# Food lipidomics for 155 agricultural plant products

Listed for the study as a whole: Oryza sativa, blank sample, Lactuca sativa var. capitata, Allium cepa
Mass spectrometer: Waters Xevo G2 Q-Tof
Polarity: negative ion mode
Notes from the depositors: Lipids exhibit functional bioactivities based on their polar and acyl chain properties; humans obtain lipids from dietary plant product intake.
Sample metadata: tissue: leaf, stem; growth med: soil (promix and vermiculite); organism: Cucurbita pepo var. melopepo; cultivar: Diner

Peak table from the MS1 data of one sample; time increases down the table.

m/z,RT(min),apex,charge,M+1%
756.4589,11.32,2.9e2,-,-
162.8397,11.32,2.5e2,-,-
136.0529,11.32,2.4e2,-,-
134.0389,11.33,8.6e2,-,-
197.8071,11.33,7.6e2,-,-
195.8107,11.33,3.5e2,-,-
219.8461,11.33,3.0e2,-,-
144.8820,11.34,4.2e2,-,-
137.0394,11.34,2.8e2,-,-
130.0397,11.34,2.0e2,-,-
732.4513,11.34,2.3e2,-,-
324.7174,11.34,2.3e2,-,-
187.9465,11.35,3.1e2,-,-
696.4815,11.35,2.1e2,-,-
691.4470,11.35,8.0e2,-,-
107.0258,11.35,3.3e2,-,-
158.9757,11.36,7.9e2,-,-
199.8014,11.36,2.2e2,-,-
219.8486,11.37,4.1e2,-,-
697.4790,11.37,3.6e2,-,-
195.8097,11.37,3.8e2,-,-
694.4641,11.38,4.9e2,-,-
136.0535,11.39,3.3e2,-,-
144.8846,11.39,2.3e2,-,-
137.0344,11.39,2.7e2,-,-
727.3992,11.40,5.2e2,-,-
937.5361,11.40,5.1e2,-,-
692.4318,11.40,5.6e2,-,-
695.4634,11.40,5.6e2,-,-
123.0574,11.40,3.8e2,-,-
157.9311,11.40,3.2e2,-,-
755.4181,11.40,2.0e2,-,-
734.4572,11.41,2.2e2,-,-
951.5236,11.41,2.8e2,1,42
692.4456,11.42,3.8e2,-,-
137.0141,11.42,3.3e2,-,-
673.4744,11.42,3.0e2,-,-
123.0542,11.43,2.8e2,-,-
182.8419,11.43,2.0e2,-,-
695.4715,11.44,6.0e2,-,-
697.4913,11.44,3.3e2,-,-
320.7168,11.44,6.9e2,-,-
158.9785,11.44,4.4e2,-,-
729.4164,11.44,2.5e2,-,-
939.5592,11.44,2.0e2,-,-
693.4589,11.45,7.5e2,-,-
672.4680,11.45,3.6e2,-,-
106.0406,11.45,2.9e2,-,-
756.4481,11.45,2.4e2,-,-
324.7163,11.46,2.3e2,-,-
696.4736,11.46,3.2e2,-,-
204.9421,11.46,2.0e2,-,-
670.4536,11.47,7.1e2,-,-
694.4484,11.47,3.6e2,-,-
754.4438,11.47,3.4e2,-,-
199.8052,11.47,2.9e2,-,-
142.8852,11.47,5.1e2,-,-
219.8475,11.47,3.1e2,-,-
110.0388,11.48,2.3e2,-,-
130.0419,11.49,4.3e2,-,-
938.5369,11.49,8.2e2,-,-
791.4045,11.49,2.7e2,-,-
694.4586,11.49,2.5e2,-,-
753.4171,11.49,2.2e2,-,-
144.8813,11.50,6.4e2,-,-
694.4525,11.51,3.7e2,-,-
286.7569,11.51,3.2e2,-,-
197.8070,11.52,4.7e2,-,-
195.8131,11.52,2.8e2,-,-
324.7105,11.52,2.6e2,-,-
182.8367,11.52,2.5e2,-,-
134.0339,11.52,2.1e2,-,-
113.0006,11.52,2.0e2,-,-
937.5415,11.52,4.2e2,-,-
699.4919,11.52,2.0e2,-,-
670.4581,11.52,6.6e2,-,-
673.4787,11.52,4.4e2,-,-
197.8124,11.53,2.8e2,-,-
695.4611,11.54,5.3e2,-,-
694.4614,11.55,2.9e2,-,-
144.8806,11.55,6.3e2,-,-
692.4435,11.55,3.3e2,-,-
113.0025,11.55,2.1e2,-,-
672.4695,11.55,4.9e2,-,-
146.9633,11.55,2.4e2,-,-
951.5096,11.55,2.3e2,-,-
187.9421,11.56,3.7e2,-,-
121.0434,11.56,2.2e2,-,-
732.4482,11.56,2.1e2,1,75
124.0540,11.56,2.4e2,-,-
320.7168,11.57,4.5e2,-,-
938.5431,11.57,3.2e2,-,-
696.4674,11.57,3.3e2,-,-
670.4587,11.58,5.6e2,-,-
952.5252,11.58,2.4e2,-,-
106.0412,11.59,2.1e2,-,-
158.9751,11.59,6.7e2,-,-
322.7198,11.59,4.4e2,-,-
938.5387,11.60,4.8e2,-,-
485.2829,11.60,3.3e2,-,-
